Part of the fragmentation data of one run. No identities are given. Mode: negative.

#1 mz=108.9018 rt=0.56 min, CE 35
Main peaks (15-100%) at m/z 89.5102; 75.9080; 74.1074; 50.5321.

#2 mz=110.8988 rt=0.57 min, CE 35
Main peaks (15-100%) at m/z 94.1117; 93.9374; 81.0558; 79.8932.

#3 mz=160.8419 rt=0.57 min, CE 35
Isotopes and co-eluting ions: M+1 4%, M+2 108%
Main peaks (15-100%) at m/z 160.8414; 59.0134.
Other peaks (0-15%) at m/z 153.0515; 122.0023; 101.0002.

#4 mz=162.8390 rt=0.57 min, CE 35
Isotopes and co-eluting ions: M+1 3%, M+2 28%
Main peaks (15-100%) at m/z 162.8385; 141.0863; 108.1463; 107.9135; 61.9879.

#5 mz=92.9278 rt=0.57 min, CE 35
Main peaks (15-100%) at m/z 86.7302; 86.4813; 80.0728; 72.6435; 69.8037; 65.0142; 64.8169; 62.7738; 59.0134.

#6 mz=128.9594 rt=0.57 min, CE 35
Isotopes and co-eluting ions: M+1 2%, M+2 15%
Main peaks (15-100%) at m/z 116.4076; 94.0362; 83.3410; 81.0530; 61.0619; 54.1795.

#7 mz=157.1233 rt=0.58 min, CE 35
Main peaks (15-100%) at m/z 59.0135.

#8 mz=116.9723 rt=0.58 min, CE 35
Main peaks (15-100%) at m/z 99.9253; 97.0660; 91.0202; 80.9509; 75.9281; 59.0133.

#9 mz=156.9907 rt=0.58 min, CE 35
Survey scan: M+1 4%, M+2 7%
Main peaks (15-100%) at m/z 59.0135.

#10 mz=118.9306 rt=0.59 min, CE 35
Main peaks (15-100%) at m/z 59.0136.

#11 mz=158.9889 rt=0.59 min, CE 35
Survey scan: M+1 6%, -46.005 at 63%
Main peaks (15-100%) at m/z 59.0135.
Other peaks (0-15%) at m/z 61.0176; 60.0168.

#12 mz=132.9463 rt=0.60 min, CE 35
Main peaks (15-100%) at m/z 118.4166; 107.7292; 103.1387; 89.9111; 84.4306; 70.7519; 65.6167; 62.8798; 59.0134; 55.1591.

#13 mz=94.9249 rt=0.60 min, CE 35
Main peaks (15-100%) at m/z 90.6420; 87.4444; 76.9697; 74.4332; 67.5364; 60.5326; 59.3843; 55.6330; 51.1342; 50.7103.

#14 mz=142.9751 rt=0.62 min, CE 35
Main peaks (15-100%) at m/z 59.0135.

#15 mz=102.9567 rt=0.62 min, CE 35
Main peaks (15-100%) at m/z 98.5486; 90.0321; 79.1248; 62.1402; 59.4213; 59.0135.

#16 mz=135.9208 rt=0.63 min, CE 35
Main peaks (15-100%) at m/z 82.4502; 68.9024; 61.9880; 55.6070.
Other peaks (0-15%) at m/z 84.8764.

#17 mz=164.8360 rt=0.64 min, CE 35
Main peaks (15-100%) at m/z 164.8361; 145.3512; 131.8035; 105.9794; 81.3382; 74.4227; 60.5514; 55.1403.

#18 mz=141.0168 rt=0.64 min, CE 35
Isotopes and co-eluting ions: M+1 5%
Main peaks (15-100%) at m/z 59.0135.

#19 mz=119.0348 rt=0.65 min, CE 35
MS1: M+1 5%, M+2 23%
Main peaks (15-100%) at m/z 59.0135.

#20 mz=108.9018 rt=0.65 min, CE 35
Main peaks (15-100%) at m/z 108.9016; 91.2726; 88.8523; 83.8383; 79.6946; 75.8179; 75.3060; 68.6981; 65.6282; 50.1215.

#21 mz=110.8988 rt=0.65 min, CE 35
Main peaks (15-100%) at m/z 103.3973; 87.5241; 79.8487; 51.1751; 50.8844.

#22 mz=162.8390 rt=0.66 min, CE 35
Main peaks (15-100%) at m/z 162.8383; 155.1922; 133.1489; 61.9880; 61.0281; 57.9470.

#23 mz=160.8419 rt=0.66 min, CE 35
Main peaks (15-100%) at m/z 160.8416; 59.0134.
Other peaks (0-15%) at m/z 90.0311; 87.9026; 70.9804; 60.0151.

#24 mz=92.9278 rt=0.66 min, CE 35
Main peaks (15-100%) at m/z 67.9202; 65.0141; 64.0061; 63.0808; 59.0134.

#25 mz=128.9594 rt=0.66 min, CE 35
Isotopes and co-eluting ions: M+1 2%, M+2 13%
Main peaks (15-100%) at m/z 98.8449; 89.2367; 75.9265; 65.9076; 63.2729; 59.7653; 53.6005; 52.4173.

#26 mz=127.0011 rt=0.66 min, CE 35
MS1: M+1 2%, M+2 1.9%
Main peaks (15-100%) at m/z 59.0135.
Other peaks (0-15%) at m/z 110.0289; 102.2801; 84.2777; 80.7396; 76.9980; 74.5991; 63.2855; 55.5671.

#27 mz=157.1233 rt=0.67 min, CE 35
Main peaks (15-100%) at m/z 59.0135.

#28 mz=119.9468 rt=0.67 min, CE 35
Main peaks (15-100%) at m/z 59.0135.
Other peaks (0-15%) at m/z 60.0169.

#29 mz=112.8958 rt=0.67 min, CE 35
Main peaks (15-100%) at m/z 93.3345; 68.9952; 57.9821; 57.5046; 55.5539.

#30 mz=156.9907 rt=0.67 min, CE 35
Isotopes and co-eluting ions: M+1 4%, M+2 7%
Main peaks (15-100%) at m/z 59.0135.

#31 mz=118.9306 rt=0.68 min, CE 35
Main peaks (15-100%) at m/z 59.0135.

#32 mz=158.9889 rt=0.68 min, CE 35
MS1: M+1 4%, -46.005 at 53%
Main peaks (15-100%) at m/z 59.0135.
Other peaks (0-15%) at m/z 61.0176.

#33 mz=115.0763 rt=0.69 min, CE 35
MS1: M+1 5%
Main peaks (15-100%) at m/z 115.0758; 55.9930.

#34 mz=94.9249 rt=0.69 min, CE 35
Main peaks (15-100%) at m/z 76.9695; 70.9693; 53.0059; 51.0272.

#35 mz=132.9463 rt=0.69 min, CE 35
Main peaks (15-100%) at m/z 88.5820; 82.1745; 59.0135; 56.6559; 56.6372; 55.6118; 53.0812; 51.1929.
Other peaks (0-15%) at m/z 58.2265.

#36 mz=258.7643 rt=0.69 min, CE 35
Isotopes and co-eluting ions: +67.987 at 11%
Main peaks (15-100%) at m/z 111.0066; 110.8987; 108.9016.
Other peaks (0-15%) at m/z 187.1270; 138.0936; 75.9058; 65.0183; 63.0202; 59.0013.

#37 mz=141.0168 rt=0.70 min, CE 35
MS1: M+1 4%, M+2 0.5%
Main peaks (15-100%) at m/z 59.0135.

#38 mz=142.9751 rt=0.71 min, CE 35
Main peaks (15-100%) at m/z 59.0135.

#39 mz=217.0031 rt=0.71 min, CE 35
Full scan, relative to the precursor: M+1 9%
Main peaks (15-100%) at m/z 174.9918; 59.0135.
Other peaks (0-15%) at m/z 191.3707; 145.3076; 124.4729; 119.7528; 70.3654; 63.1679; 62.1980; 53.7407.

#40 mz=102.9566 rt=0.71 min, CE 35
Main peaks (15-100%) at m/z 101.2925; 60.8460; 59.0133; 57.8174; 57.4274; 53.1272; 52.3273.

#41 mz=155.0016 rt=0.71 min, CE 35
Main peaks (15-100%) at m/z 59.0135.

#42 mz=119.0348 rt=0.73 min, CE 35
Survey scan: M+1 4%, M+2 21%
Main peaks (15-100%) at m/z 59.0135.

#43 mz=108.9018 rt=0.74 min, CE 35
Main peaks (15-100%) at m/z 105.0032; 98.3537; 82.1782; 79.5878; 76.5202; 75.7701; 75.7672; 68.7566; 63.5387; 52.3903.

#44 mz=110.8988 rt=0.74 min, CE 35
Main peaks (15-100%) at m/z 90.3902; 85.7125; 81.3964; 72.5944; 68.6794; 61.9188; 55.7105; 55.3385; 50.9629.

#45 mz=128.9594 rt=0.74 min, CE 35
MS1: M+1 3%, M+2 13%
Main peaks (15-100%) at m/z 126.3152; 108.2193; 97.1221; 95.6358; 94.1859; 92.9260; 66.4674; 65.2643; 59.0133.

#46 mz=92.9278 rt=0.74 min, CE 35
Main peaks (15-100%) at m/z 67.1186; 66.4389; 65.0140; 60.0490; 58.7069; 51.8149.

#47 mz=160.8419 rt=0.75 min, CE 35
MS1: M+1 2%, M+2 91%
Main peaks (15-100%) at m/z 160.8416; 59.0134.
Other peaks (0-15%) at m/z 130.1510; 61.9879.

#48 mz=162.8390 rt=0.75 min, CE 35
Main peaks (15-100%) at m/z 162.8387; 160.2231; 149.5575; 97.7292; 93.2587; 72.6371; 69.4877; 61.9880; 57.0616; 53.4727.

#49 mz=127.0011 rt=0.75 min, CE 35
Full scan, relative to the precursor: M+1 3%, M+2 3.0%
Main peaks (15-100%) at m/z 59.0135.
Other peaks (0-15%) at m/z 120.1180; 113.7480; 96.6838; 88.7029; 80.4803; 76.5452; 61.6022; 54.4681.

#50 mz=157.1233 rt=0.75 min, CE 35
Main peaks (15-100%) at m/z 59.0135.

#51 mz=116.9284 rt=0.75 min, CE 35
Main peaks (15-100%) at m/z 116.9283; 99.9255; 59.0134.
Other peaks (0-15%) at m/z 101.0341; 69.9391; 53.8950.

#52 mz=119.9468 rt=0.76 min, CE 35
Main peaks (15-100%) at m/z 59.0135.
Other peaks (0-15%) at m/z 60.0169.

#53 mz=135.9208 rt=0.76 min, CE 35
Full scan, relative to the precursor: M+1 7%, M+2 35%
Main peaks (15-100%) at m/z 129.4563; 125.8787; 107.5831; 75.2521; 69.2035; 64.0808; 61.9881; 59.2109; 56.3743; 51.2275.

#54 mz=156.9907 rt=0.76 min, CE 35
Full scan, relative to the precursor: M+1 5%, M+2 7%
Main peaks (15-100%) at m/z 59.0135.

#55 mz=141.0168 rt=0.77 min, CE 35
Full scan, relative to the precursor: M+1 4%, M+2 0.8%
Main peaks (15-100%) at m/z 59.0135.

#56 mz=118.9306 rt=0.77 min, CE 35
Main peaks (15-100%) at m/z 59.0135.

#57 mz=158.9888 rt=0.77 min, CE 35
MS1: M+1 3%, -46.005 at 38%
Main peaks (15-100%) at m/z 59.0135.
Other peaks (0-15%) at m/z 61.0176; 60.0167.

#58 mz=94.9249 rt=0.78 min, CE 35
Main peaks (15-100%) at m/z 89.9312; 88.3842.

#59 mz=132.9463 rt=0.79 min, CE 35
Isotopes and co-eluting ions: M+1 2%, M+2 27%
Main peaks (15-100%) at m/z 124.3786; 106.6851; 63.5348; 59.0136; 58.4088; 58.3738.

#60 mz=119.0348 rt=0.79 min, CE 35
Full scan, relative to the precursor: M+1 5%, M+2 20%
Main peaks (15-100%) at m/z 59.0135.

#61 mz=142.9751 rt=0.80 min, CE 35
Main peaks (15-100%) at m/z 59.0135.

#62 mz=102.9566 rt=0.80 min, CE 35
Main peaks (15-100%) at m/z 83.0774; 60.1021; 59.0134; 50.8704; 50.3669.

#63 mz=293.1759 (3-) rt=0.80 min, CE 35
Main peaks (15-100%) at m/z 236.1051; 221.1545; 220.1467; 173.5547; 110.8985.
Other peaks (0-15%) at m/z 408.9304; 341.5147; 293.1770; 281.0571; 238.8083.

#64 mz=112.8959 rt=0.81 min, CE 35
Main peaks (15-100%) at m/z 100.3249; 94.8029; 88.1178; 83.4792; 81.8039; 68.9953; 60.4932; 57.0402; 55.6733; 53.3620.

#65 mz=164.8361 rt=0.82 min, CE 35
Main peaks (15-100%) at m/z 164.8356; 121.0290; 111.6883; 102.4406; 95.6311; 83.3675; 81.4216.

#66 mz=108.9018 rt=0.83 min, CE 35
Main peaks (15-100%) at m/z 79.2429; 79.2206; 76.4525; 67.9578.

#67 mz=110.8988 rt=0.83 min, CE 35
Main peaks (15-100%) at m/z 85.7879; 79.4394; 77.4222; 75.7901; 58.8449; 54.6452; 51.0827.

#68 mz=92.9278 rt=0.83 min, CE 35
Main peaks (15-100%) at m/z 65.0141; 55.6742.

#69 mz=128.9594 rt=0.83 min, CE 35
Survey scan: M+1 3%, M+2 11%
Main peaks (15-100%) at m/z 112.7945; 103.8711; 101.4002; 98.6702; 96.9420; 94.4537; 86.1423; 69.2205; 60.4857; 55.6453.

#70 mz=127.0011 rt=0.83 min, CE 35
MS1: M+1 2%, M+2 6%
Main peaks (15-100%) at m/z 59.0135.
Other peaks (0-15%) at m/z 99.7498; 92.6445; 82.3848; 80.4540; 66.6442; 65.7571; 61.2894; 57.9549; 53.2896.

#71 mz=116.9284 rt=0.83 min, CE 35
Main peaks (15-100%) at m/z 116.9281; 99.9254; 59.0136.
Other peaks (0-15%) at m/z 90.0320; 59.0150.

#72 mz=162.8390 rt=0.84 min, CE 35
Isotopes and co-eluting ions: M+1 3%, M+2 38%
Main peaks (15-100%) at m/z 162.8390; 126.4771; 125.5089; 102.5791; 76.1421; 73.5687; 65.4873; 61.9879; 60.5327; 51.2084.

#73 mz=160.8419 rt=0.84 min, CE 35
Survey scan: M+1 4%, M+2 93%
Main peaks (15-100%) at m/z 160.8415; 116.9281; 89.8620; 68.0325; 64.0189; 59.0134.

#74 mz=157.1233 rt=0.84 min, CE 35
Main peaks (15-100%) at m/z 59.0135.

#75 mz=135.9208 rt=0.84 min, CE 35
Main peaks (15-100%) at m/z 96.1315; 64.9665; 61.9895; 61.9881.

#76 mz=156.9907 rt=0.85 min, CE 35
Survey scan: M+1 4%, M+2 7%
Main peaks (15-100%) at m/z 59.0135.

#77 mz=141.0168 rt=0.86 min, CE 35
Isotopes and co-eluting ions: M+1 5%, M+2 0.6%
Main peaks (15-100%) at m/z 59.0135.

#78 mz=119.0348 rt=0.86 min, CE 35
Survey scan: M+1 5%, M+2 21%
Main peaks (15-100%) at m/z 59.0135.

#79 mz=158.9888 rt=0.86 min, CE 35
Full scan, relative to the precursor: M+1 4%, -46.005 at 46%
Main peaks (15-100%) at m/z 59.0135.
Other peaks (0-15%) at m/z 116.9278; 61.0176; 60.0168.

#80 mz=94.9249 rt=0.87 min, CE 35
Main peaks (15-100%) at m/z 88.4242; 84.8321; 76.9696; 65.6788; 57.3626; 56.6695.

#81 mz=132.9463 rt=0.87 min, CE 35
Main peaks (15-100%) at m/z 126.9970; 95.9664; 65.0940; 61.9308; 59.0135.

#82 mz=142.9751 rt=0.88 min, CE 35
Main peaks (15-100%) at m/z 59.0135.

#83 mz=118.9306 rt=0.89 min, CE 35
Main peaks (15-100%) at m/z 59.0136.

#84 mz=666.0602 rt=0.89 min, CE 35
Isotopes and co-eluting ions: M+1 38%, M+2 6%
Main peaks (15-100%) at m/z 666.0576; 340.2038; 339.1994; 326.1871; 325.1836.
Other peaks (0-15%) at m/z 477.8517; 359.0013; 311.1671; 219.2659; 183.0117.

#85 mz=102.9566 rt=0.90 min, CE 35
Main peaks (15-100%) at m/z 87.6247; 59.0134; 54.7725.

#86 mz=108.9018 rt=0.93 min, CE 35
Main peaks (15-100%) at m/z 100.9447; 80.8030; 56.8581; 55.2514; 55.2388.

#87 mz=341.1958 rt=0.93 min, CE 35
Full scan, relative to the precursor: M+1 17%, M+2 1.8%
Main peaks (15-100%) at m/z 341.1941; 185.0076; 184.0150; 183.0117.
Other peaks (0-15%) at m/z 265.1477; 199.0071; 186.0156; 185.0165; 171.9996; 96.9598.

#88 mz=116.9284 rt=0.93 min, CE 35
Main peaks (15-100%) at m/z 116.9282; 99.9254; 59.0134.
Other peaks (0-15%) at m/z 100.0847; 66.9599.

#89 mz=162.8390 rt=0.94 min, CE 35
Main peaks (15-100%) at m/z 162.8385; 150.0173; 150.0084; 150.0004; 149.9738; 118.9921; 86.1161; 68.8900.

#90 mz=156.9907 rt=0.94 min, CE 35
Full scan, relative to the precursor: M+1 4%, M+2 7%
Main peaks (15-100%) at m/z 59.0135.

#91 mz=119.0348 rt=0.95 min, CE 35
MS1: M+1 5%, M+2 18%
Main peaks (15-100%) at m/z 59.0135.

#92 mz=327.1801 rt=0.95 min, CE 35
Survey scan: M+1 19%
Main peaks (15-100%) at m/z 327.1811; 185.0076; 184.0150; 183.0117.
Other peaks (0-15%) at m/z 199.0228; 199.0068; 186.0243; 186.0159; 185.0166; 171.9994.

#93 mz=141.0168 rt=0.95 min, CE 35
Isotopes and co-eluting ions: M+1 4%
Main peaks (15-100%) at m/z 59.0135.

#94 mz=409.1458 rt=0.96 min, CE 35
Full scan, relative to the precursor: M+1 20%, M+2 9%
Main peaks (15-100%) at m/z 325.1837; 311.1682; 183.0116.
Other peaks (0-15%) at m/z 326.1867; 312.1717; 184.0192; 59.0134; 57.9751.

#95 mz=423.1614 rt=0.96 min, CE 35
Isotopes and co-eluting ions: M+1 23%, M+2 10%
Main peaks (15-100%) at m/z 339.1994; 325.1838; 183.0117.
Other peaks (0-15%) at m/z 340.2025; 339.1640; 326.1871; 265.1480; 184.0195; 80.9649; 59.0134.

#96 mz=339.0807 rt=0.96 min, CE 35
Main peaks (15-100%) at m/z 183.0117.
Other peaks (0-15%) at m/z 239.0741; 197.0273; 184.0196; 170.0039.

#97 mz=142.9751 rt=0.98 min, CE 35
Main peaks (15-100%) at m/z 59.0135.
Other peaks (0-15%) at m/z 57.9752.

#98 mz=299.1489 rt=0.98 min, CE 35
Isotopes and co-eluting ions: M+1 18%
Main peaks (15-100%) at m/z 299.1488; 185.0076; 184.0152.
Other peaks (0-15%) at m/z 288.1753; 278.2591; 273.8068; 227.1057; 186.0152; 185.0163; 183.0116.

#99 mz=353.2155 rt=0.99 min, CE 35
Main peaks (15-100%) at m/z 183.0117; 96.9597.
Other peaks (0-15%) at m/z 326.7639; 308.3034; 197.0272; 189.1744; 184.0199; 79.9568; 59.0134; 57.9752.

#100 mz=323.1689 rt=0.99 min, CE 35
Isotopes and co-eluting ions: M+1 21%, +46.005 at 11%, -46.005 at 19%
Main peaks (15-100%) at m/z 323.1686; 279.2684; 96.9595.
Other peaks (0-15%) at m/z 317.1240; 292.8977; 265.1479; 226.0827; 209.0277; 183.0116; 57.9753.

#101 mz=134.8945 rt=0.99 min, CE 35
Main peaks (15-100%) at m/z 134.8941; 107.0499; 99.9251; 59.0134.
Other peaks (0-15%) at m/z 113.0249; 109.0263; 84.0564; 74.9151; 57.9751.

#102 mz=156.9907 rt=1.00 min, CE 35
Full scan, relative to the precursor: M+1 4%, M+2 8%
Main peaks (15-100%) at m/z 59.0135.

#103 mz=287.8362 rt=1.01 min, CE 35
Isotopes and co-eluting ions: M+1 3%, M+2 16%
Main peaks (15-100%) at m/z 229.8605; 57.9754.
Other peaks (0-15%) at m/z 165.9164.

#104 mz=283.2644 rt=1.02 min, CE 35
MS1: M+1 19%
Main peaks (15-100%) at m/z 283.2638.
Other peaks (0-15%) at m/z 57.9752.

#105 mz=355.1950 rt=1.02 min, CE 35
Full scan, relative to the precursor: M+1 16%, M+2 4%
Main peaks (15-100%) at m/z 355.1939; 183.0120; 57.9754.
Other peaks (0-15%) at m/z 296.9918; 234.9203; 111.0261; 110.8983; 80.0393.

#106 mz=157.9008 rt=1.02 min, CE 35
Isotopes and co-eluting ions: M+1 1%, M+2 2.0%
Main peaks (15-100%) at m/z 59.0135.
Other peaks (0-15%) at m/z 157.9006; 131.9211; 99.9254; 60.0169; 57.9754.

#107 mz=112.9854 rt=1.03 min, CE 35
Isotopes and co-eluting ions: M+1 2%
Main peaks (15-100%) at m/z 68.9954.

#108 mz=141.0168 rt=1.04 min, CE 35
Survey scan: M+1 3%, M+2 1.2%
Main peaks (15-100%) at m/z 59.0135.

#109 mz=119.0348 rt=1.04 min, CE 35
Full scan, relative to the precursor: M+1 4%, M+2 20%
Main peaks (15-100%) at m/z 59.0135.

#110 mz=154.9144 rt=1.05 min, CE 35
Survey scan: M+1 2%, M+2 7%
Main peaks (15-100%) at m/z 59.0135; 57.9754.

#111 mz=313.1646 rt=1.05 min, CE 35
Main peaks (15-100%) at m/z 253.2169; 91.0217.
Other peaks (0-15%) at m/z 74.9904; 59.0135.

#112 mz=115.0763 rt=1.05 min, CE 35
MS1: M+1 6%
Main peaks (15-100%) at m/z 115.0759; 110.4108; 84.6322; 79.3891; 70.9521; 68.9952; 64.0993; 63.2181; 51.1987.

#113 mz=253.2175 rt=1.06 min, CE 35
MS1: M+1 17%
Main peaks (15-100%) at m/z 253.2169.

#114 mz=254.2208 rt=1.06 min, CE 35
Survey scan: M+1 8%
Main peaks (15-100%) at m/z 254.2203.
Other peaks (0-15%) at m/z 59.0135.

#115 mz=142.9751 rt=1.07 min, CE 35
Main peaks (15-100%) at m/z 59.0135.

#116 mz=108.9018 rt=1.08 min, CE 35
Main peaks (15-100%) at m/z 105.8074; 97.2135; 93.5211; 72.5786; 72.2840; 59.0692; 55.8812.

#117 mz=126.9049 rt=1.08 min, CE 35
Main peaks (15-100%) at m/z 126.9046; 68.9953; 59.0135.
Other peaks (0-15%) at m/z 109.9855; 85.9874; 64.0712.

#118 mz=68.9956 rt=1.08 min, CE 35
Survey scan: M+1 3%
Main peaks (15-100%) at m/z 64.7239.

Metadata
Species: Vibrio cholerae
Mass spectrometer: Thermo Fusion Orbitrap
Strain: N16961 background
Method: hilic neg
Material: bacterial cells
This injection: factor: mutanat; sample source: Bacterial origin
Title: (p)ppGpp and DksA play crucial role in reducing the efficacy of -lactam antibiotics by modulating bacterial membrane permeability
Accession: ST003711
